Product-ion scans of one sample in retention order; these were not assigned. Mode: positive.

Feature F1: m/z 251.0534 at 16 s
'138.0555': 100
'118.0869': 39
'147.0132': 27
'123.0566': 26
'136.0629': 26
'131.0205': 12
'161.0276': 9
'129.0023': 9
'119.0196': 7
'132.0783': 7
'143.0199': 6
'149.0281': 6
'97.0303': 6
'139.0511': 6

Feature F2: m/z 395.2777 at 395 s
'395.2779': 100
'307.1869': 49
'195.1403': 13
'308.1948': 13
'393.2601': 8
'93.0729': 7
'127.0355': 5
'131.0829': 5

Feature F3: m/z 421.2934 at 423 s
'421.2933': 100
'419.2732': 9
'149.0133': 7
'131.0011': 6
'359.2563': 5

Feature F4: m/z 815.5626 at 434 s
'419.2775': 100
'415.2475': 55
'420.2802': 30
'416.2492': 29
'417.2523': 10
'184.0713': 8
'421.2884': 5
'314.2216': 4
'313.2084': 3
'418.2638': 2
'317.2465': 2
'422.2999': 2
'431.2182': 2

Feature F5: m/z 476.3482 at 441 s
'114.0660': 100
'476.3493': 70
'417.2608': 34
'293.1794': 30
'387.1967': 12
'311.1880': 10
'156.0785': 9
'369.2337': 8
'351.2235': 7
'434.3341': 6
'418.2636': 6
'416.3255': 5
'115.0671': 5
'133.1049': 5

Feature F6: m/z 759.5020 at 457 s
'391.2466': 100
'184.0746': 34
'392.2473': 22
'433.2606': 7
'419.2743': 6
'393.2566': 6
'331.2215': 4
'423.2395': 4
'347.2207': 4
'419.1857': 3
'421.2861': 2

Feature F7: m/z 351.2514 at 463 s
'351.2516': 100
'98.9758': 18
'116.9865': 15
'134.9994': 5
'193.1173': 5
'107.0875': 4
'267.1647': 4
'285.1713': 3
'172.1106': 3
'325.2040': 3
'309.1807': 3

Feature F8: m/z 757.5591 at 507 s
'401.2672': 100
'184.0740': 43
'402.2703': 27
'379.2826': 9
'403.2726': 3
'185.0773': 2
'380.2865': 2
'125.0207': 1
'398.2647': 1
'125.0005': 1

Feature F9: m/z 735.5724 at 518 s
'379.2824': 100
'184.0741': 53
'380.2847': 22
'400.2752': 7
'185.0767': 5
'388.2710': 4
'735.5678': 3
'381.2873': 3
'400.7757': 3
'380.2387': 2
'219.1335': 2
'388.7724': 2
'210.1298': 2
'86.0984': 1

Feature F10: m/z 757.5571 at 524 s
'184.0742': 100
'377.2665': 24
'403.2823': 17
'378.2710': 6
'185.0773': 4
'404.2868': 4
'405.2960': 2
'125.0002': 2
'399.2510': 2
'400.2578': 2

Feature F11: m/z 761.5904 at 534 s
'184.0739': 100
'403.2828': 76
'404.2861': 20
'381.2983': 7
'185.0769': 4
'761.5875': 4
'405.2873': 3
'382.3030': 2
'124.9995': 1

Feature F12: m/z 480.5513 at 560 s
'480.5513': 100
'479.2715': 24
'480.2713': 11

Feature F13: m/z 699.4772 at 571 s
'699.4755': 100
'599.5054': 13
'603.5320': 7
'600.5066': 5
'447.2906': 4
'389.2468': 4
'117.0948': 3
'601.5241': 3

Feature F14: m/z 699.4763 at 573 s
'699.4749': 100
'599.5049': 20
'601.5222': 16
'603.5308': 14
'600.5076': 8

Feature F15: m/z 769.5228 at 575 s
'184.0733': 100
'769.5196': 52
'767.5019': 8
'306.2820': 6
'766.5421': 5
'627.5328': 4
'185.0772': 4
'599.4288': 4
'125.0045': 3
'625.5297': 3

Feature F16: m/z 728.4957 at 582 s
'728.4983': 100
'184.0732': 23
'447.2920': 5
'117.0936': 4
'679.4537': 3
'157.1046': 3

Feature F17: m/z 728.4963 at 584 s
'728.4971': 100
'184.0736': 16
'447.2927': 4
'337.2743': 3
'563.3817': 3
'505.3340': 3
'117.0909': 3
'306.2742': 2
'337.0945': 2

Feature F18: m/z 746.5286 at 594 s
'184.0738': 100
'605.5509': 84
'606.5511': 32
'306.2790': 20
'308.2940': 19
'117.0910': 13
'447.2875': 12
'603.5387': 11
'389.2511': 11
'175.1333': 10
'563.3815': 10
'744.5992': 9
'604.5432': 9
'307.2843': 8

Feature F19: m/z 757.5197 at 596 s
'184.0738': 100
'757.5182': 14
'185.0768': 4
'125.0011': 2

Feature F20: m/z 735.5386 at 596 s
'184.0742': 100
'108.0856': 7
'185.0782': 5
'117.0913': 5
'175.1375': 3
'291.2166': 3
'233.1764': 3

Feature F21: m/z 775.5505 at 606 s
'184.0753': 100
'447.2953': 18
'621.4181': 18
'175.1324': 14
'157.1046': 14
'117.0907': 13
'233.1756': 12
'389.2535': 12
'679.4548': 10
'505.3327': 9
'563.3751': 8
'773.6304': 7
'115.0743': 6
'195.0033': 6

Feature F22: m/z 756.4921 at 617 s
'184.0742': 100
'756.4947': 28
'753.5291': 4
'185.0798': 4
'754.5302': 3
'313.2729': 2
'335.2630': 1
'733.4995': 1
'346.1732': 1
'707.4565': 1
'401.2668': 1
'677.5104': 1

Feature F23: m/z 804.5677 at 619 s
'184.0749': 100
'447.2964': 42
'389.2528': 30
'505.3393': 30
'175.1335': 29
'117.0903': 25
'563.3763': 24
'621.4167': 23
'146.9838': 22
'625.5179': 20
'679.4571': 19
'115.0754': 14
'749.5057': 14
'331.2036': 13

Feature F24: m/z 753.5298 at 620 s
'347.1821': 100
'184.0735': 23
'348.1847': 17
'345.1652': 17
'182.0556': 17
'195.0639': 15
'266.1496': 9
'319.1840': 8
'349.1978': 8
'359.1899': 7
'264.1333': 7
'337.1037': 6
'361.1942': 4
'578.5305': 4

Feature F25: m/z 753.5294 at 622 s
'345.1682': 100
'264.1348': 33
'347.1788': 22
'182.0548': 19
'346.1701': 18
'221.0810': 15
'753.5286': 11
'184.0759': 10
'195.0659': 10
'348.1837': 7
'651.4913': 6
'578.5150': 5
'433.2574': 4
'359.1830': 4

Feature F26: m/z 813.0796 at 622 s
'184.0733': 100
'185.0763': 8
'146.9828': 8
'809.5807': 8
'810.5952': 5
'626.5136': 4
'750.5080': 4
'751.5231': 3
'86.0976': 3
'175.1322': 3
'621.4164': 3
'337.1084': 2

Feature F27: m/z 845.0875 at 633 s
'845.0815': 100
'843.5678': 11
'563.3787': 6
'447.2859': 6
'621.4180': 5
'157.1047': 4
'186.1261': 4
'679.4498': 4
'505.3372': 3
'389.2514': 3
'117.0931': 3
'737.4919': 2
'175.1367': 2
'622.4257': 2

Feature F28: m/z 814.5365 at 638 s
'814.5329': 100
'184.0737': 60
'417.2475': 6
'707.4619': 6
'533.3310': 5
'87.0457': 5
'812.6049': 4
'242.0222': 4

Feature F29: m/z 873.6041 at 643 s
'873.6010': 100
'117.0920': 6
'563.3766': 6
'679.4576': 5
'737.5078': 5
'621.4167': 4
'389.2503': 3
'175.1314': 3
'795.5483': 3
'577.5181': 3
'617.5105': 3
'853.5768': 2
'186.1266': 2
'447.3037': 2

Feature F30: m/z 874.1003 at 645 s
'874.1029': 100
'872.5849': 7
'505.3318': 5
'447.2881': 4
'186.1270': 4
'737.5118': 3
'679.4601': 3
'563.3751': 3
'389.2514': 3
'157.1248': 3
'599.4995': 2
'621.4129': 2
'796.5643': 2
'233.1762': 2

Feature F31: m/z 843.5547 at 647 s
'843.5516': 100
'203.1287': 6
'417.2486': 4
'475.2913': 4
'649.4159': 4
'200.1222': 4
'820.5439': 3
'823.5416': 3
'650.4124': 3
'707.4600': 3
'708.4147': 2
'841.5922': 2

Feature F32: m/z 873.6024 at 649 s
'873.6002': 100
'577.5192': 7
'389.2539': 7
'447.3000': 7
'621.4216': 5
'157.1204': 5
'617.5165': 5
'505.3356': 5

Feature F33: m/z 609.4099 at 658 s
'609.4095': 100
'310.3107': 10
'280.2604': 9
'563.3763': 8
'590.5159': 8
'505.3371': 7
'284.3002': 7
'607.5355': 7
'530.4932': 6
'563.5493': 6
'607.3972': 6

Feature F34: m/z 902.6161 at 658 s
'902.6235': 100
'447.2901': 6
'621.4157': 6
'117.0933': 6
'563.3777': 6
'599.5082': 6
'679.4584': 4
'186.1244': 4
'737.4983': 4
'389.2530': 4
'795.5443': 3
'505.3370': 3
'175.1299': 3
'215.1422': 3

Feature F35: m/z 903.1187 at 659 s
'903.1245': 100
'901.6125': 6
'505.3346': 5
'621.4250': 5
'737.4989': 4
'447.2857': 4
'506.3385': 3
'157.1029': 3
'599.5100': 3
'117.0924': 2
'186.1269': 2
'679.4581': 2
'157.1240': 2
'795.5412': 2

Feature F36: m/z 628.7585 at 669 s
'628.7594': 100
'563.3756': 6
'409.2697': 6
'389.2558': 5
'313.2061': 5

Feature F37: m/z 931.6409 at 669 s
'931.6442': 100
'337.1683': 11
'599.5024': 8
'600.5059': 7
'679.4619': 6
'186.1244': 5
'339.1684': 4
'505.3459': 3
'563.3826': 3
'175.1274': 3
'911.6208': 3
'795.5449': 3
'737.5042': 3
'389.2650': 3

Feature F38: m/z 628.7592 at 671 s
'628.7582': 100
'563.3762': 7
'389.2528': 5
'621.4264': 5
'447.2922': 4
'438.2923': 3
'496.8423': 3
'467.8186': 3
'505.3367': 3

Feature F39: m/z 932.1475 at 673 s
'932.1447': 100
'930.6161': 18
'599.5016': 11
'337.1679': 7
'600.5112': 6
'117.0904': 4
'339.1675': 4
'795.5446': 4
'621.4216': 4
'853.5693': 4
'505.3443': 3
'175.1314': 3
'563.3740': 3
'929.1652': 3

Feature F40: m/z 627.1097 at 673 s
'624.0342': 100
'447.2953': 22
'505.3301': 17
'625.3005': 15
'625.0365': 15
'542.0108': 13
'389.2566': 10
'624.3784': 10
'563.3801': 9
'623.0552': 9
'409.2545': 7

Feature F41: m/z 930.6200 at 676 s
'930.6175': 100
'337.1675': 12
'599.5003': 9
'928.1406': 8
'117.0914': 7
'475.2904': 6
'87.0441': 5
'765.4966': 5
'99.0809': 5
'737.5062': 5
'229.1423': 5
'591.3749': 5
'533.3301': 5
'707.4589': 5

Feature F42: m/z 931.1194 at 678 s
'931.1198': 100
'599.5019': 9
'591.3660': 7
'337.1702': 6
'929.1510': 5
'475.2899': 5
'649.4200': 5
'928.1481': 4
'765.4919': 4
'533.3316': 4
'600.5070': 4
'928.6420': 4
'707.4465': 3
'99.0790': 3

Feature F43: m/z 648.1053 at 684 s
'648.1037': 100
'380.2459': 5
'447.2917': 5
'409.2633': 4
'563.3805': 4
'621.4176': 4
'496.3221': 4
'264.2704': 4
'438.2815': 3
'505.3278': 3
'371.2372': 3
'389.2503': 3
'467.3063': 3

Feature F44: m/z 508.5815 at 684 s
'508.5812': 100
'492.5545': 4

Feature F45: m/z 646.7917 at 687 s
'467.3068': 100
'563.3734': 99
'447.2938': 98
'438.2882': 86
'505.3300': 72
'496.3298': 68
'244.1683': 60
'337.1116': 60
'621.4196': 55
'389.2519': 55
'186.1281': 54
'525.3467': 52

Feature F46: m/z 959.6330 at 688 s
'959.6343': 100
'765.4989': 8
'901.7226': 7
'957.1561': 6
'417.2478': 5
'902.7262': 5
'591.3720': 5
'533.3387': 5
'563.3708': 5
'881.5828': 4
'87.0450': 4
'287.1833': 4
'707.4606': 4
'957.6641': 4

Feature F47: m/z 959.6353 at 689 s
'959.6384': 100
'649.4106': 9
'175.1340': 7
'533.3350': 7
'957.1631': 7
'957.6670': 6
'157.1249': 6
'591.3714': 6
'117.0919': 6
'765.4893': 5
'707.4462': 5
'737.5063': 5
'679.4651': 4
'902.7373': 4

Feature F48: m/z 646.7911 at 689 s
'505.3265': 100
'496.3325': 76
'621.4204': 73
'563.3700': 68
'632.4199': 63
'409.2655': 56
'438.2976': 56
'389.2560': 52
'409.7722': 50
'117.0899': 48
'447.2937': 46
'554.8706': 45

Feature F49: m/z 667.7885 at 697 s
'667.7887': 100
'563.3769': 7
'526.3589': 7
'651.4374': 6

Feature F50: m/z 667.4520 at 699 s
'667.4502': 100
'563.3712': 4
'510.3279': 4
'651.7693': 3
'438.7914': 3
'447.3017': 3
'481.3033': 3
'409.2677': 3
'438.2878': 3

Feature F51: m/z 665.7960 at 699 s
'505.3416': 100
'423.2693': 91
'621.4157': 85
'389.2517': 75
'380.7501': 74
'467.3138': 71
'394.2455': 69
'496.3176': 62
'651.7684': 55

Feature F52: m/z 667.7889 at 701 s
'667.7875': 100
'409.2699': 3
'447.2941': 3
'467.3076': 3
'621.4214': 3
'652.1011': 3
'563.3816': 3
'475.2979': 2
'389.2565': 2
'371.2378': 2
'496.3237': 2
'322.2038': 2
'525.3453': 2
'186.1251': 2

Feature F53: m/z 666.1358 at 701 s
'447.2869': 100
'563.3730': 71
'409.2668': 69
'380.2456': 68
'621.4179': 65
'505.3357': 64
'389.2494': 61
'452.2822': 58
'467.8112': 50
'649.4132': 48
'662.7947': 48
'175.1287': 47
'651.4142': 47
'438.2837': 46

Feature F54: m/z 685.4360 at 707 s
'685.4365': 100
'665.4597': 1

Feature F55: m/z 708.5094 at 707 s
'663.4537': 100
'607.3919': 96
'551.3292': 71
'495.2659': 57
'608.3932': 50
'664.4578': 38
'552.3317': 27
'496.2709': 19
'665.4636': 12
'609.4027': 9
'553.3354': 8
'439.2030': 8
'497.2661': 4
'708.5165': 4

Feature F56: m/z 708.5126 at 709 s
'607.3915': 100
'551.3298': 81
'663.4539': 79
'495.2673': 61
'608.3945': 44
'664.4581': 37
'552.3328': 30
'496.2708': 20
'439.2039': 11
'665.4611': 8
'609.3970': 8
'553.3395': 7
'497.2728': 4
'440.2094': 4

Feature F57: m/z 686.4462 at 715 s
'686.4492': 100
'533.3322': 8
'671.1166': 6
'683.4661': 4
'438.2892': 4
'423.2630': 4
'621.4177': 4
'365.2158': 4
'684.4532': 3
'452.2877': 3
'481.3073': 3
'510.3091': 3
'683.4161': 3
'400.2635': 3

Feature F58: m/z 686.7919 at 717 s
'686.7979': 100
'496.8288': 5
'438.2925': 4
'423.2634': 4
'684.4281': 4
'438.7956': 3
'481.3021': 3
'313.1991': 3
'671.1132': 3
'452.2842': 3
'380.2480': 3
'615.4777': 3
'467.3192': 3
'505.3267': 3

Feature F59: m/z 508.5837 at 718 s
'508.5826': 100
'508.4819': 5
'507.2605': 4
'507.3262': 4

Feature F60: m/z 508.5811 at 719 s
'508.5831': 100
'508.4802': 3

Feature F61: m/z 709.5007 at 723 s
'641.5081': 100
'642.5184': 60
'706.4727': 16
'643.5101': 14
'706.1357': 12
'705.8001': 10
'706.8083': 9
'664.4675': 9
'551.3262': 9
'90.9766': 8
'607.3914': 8
'686.8016': 7
'495.2630': 6
'687.1321': 6

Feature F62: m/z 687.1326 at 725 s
'687.1342': 100
'685.4319': 21
'616.4940': 13
'615.4919': 7
'617.5047': 5
'621.4228': 4
'409.2683': 3
'447.2913': 3
'684.4593': 2
'525.3546': 2

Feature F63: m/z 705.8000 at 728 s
'705.8005': 100
'641.5128': 72
'642.5148': 29
'452.2866': 11
'510.3366': 11
'533.3224': 7
'551.3307': 6
'495.2692': 6
'643.5184': 6
'663.4519': 6
'394.2500': 6
'607.3884': 5

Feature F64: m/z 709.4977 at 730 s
'641.5123': 100
'642.5145': 49
'706.4722': 40
'706.1376': 30
'705.8016': 21
'706.8113': 13
'643.5161': 7
'707.1498': 7
'707.4830': 6
'90.9780': 4
'705.4630': 4
'641.4235': 4
'663.4594': 3
'607.3734': 3

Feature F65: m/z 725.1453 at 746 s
'725.1470': 100
'685.4349': 11
'709.4802': 8
'709.8005': 7
'690.1273': 6
'710.1257': 6
'706.4866': 6
'597.3937': 5
'481.8055': 5
'707.4581': 5

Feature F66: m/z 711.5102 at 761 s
'643.5269': 100
'644.5282': 30
'645.5300': 8
'551.3265': 3

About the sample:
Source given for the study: food metagenome
Mass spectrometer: maXis
Preparation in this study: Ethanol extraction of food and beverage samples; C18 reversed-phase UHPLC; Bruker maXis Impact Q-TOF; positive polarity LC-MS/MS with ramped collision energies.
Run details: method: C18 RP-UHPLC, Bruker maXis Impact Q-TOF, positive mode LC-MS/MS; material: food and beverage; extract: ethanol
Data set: Global Foodomics dataset 3500
